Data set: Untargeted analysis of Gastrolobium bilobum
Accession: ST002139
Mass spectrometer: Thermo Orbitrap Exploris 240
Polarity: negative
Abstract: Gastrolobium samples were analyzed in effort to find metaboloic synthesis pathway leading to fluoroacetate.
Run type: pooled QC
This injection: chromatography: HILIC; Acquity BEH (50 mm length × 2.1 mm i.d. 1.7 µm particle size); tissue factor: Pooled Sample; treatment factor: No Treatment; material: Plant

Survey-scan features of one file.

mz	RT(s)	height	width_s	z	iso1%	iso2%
277.033	137	4.4e4	3	-	-	-
180.981	137	3.5e4	2	-	-	-
142.975	137	2.8e5	2	-	-	-
132.030	137	2.7e5	2	-	-	-
260.959	137	2.2e5	3	-	-	-
207.015	137	1.9e5	3	-	-	-
444.820	137	1.8e5	3	-	-	-
196.951	137	1.7e5	2	-	-	-
387.010	137	1.5e5	2	-	-	-
289.869	137	1.2e5	2	-	-	-
630.818	137	1.1e5	2	-	-	-
387.846	137	7.6e4	2	-	-	-
706.813	137	6.2e4	2	-	-	-
230.766	137	5.9e4	2	-	-	-
178.940	137	5.7e4	2	-	-	-
150.971	137	4.4e4	2	-	-	-
510.859	137	2.4e5	2	-	-	-
488.877	137	2.0e5	2	-	-	-
608.836	137	1.1e5	2	-	-	-
234.761	137	6.7e4	3	-	-	-
460.947	137	5.7e4	2	-	-	-
98.974	137	5.1e4	2	-	-	-
243.864	137	5.0e4	2	-	-	-
570.839	137	4.0e4	2	-	-	-
210.963	137	4.2e5	3	-	-	-
200.986	137	9.6e4	3	-	-	-
135.030	137	9.4e4	4	-	-	-
481.097	137	5.0e4	2	-	-	-
646.788	137	4.8e4	2	-	-	-
446.820	137	4.6e4	3	-	-	-
414.886	137	3.0e4	2	-	-	-
263.017	138	1.8e5	2	-	-	-
335.039	138	6.5e4	2	-	-	-
728.795	138	6.4e4	2	-	-	-
564.778	138	6.1e4	2	-	-	-
597.798	138	4.7e4	2	-	-	-
254.913	138	4.1e4	2	-	-	-
307.044	138	3.9e4	2	-	-	-
428.856	138	3.9e4	2	-	-	-
193.908	138	3.9e4	2	-	-	-
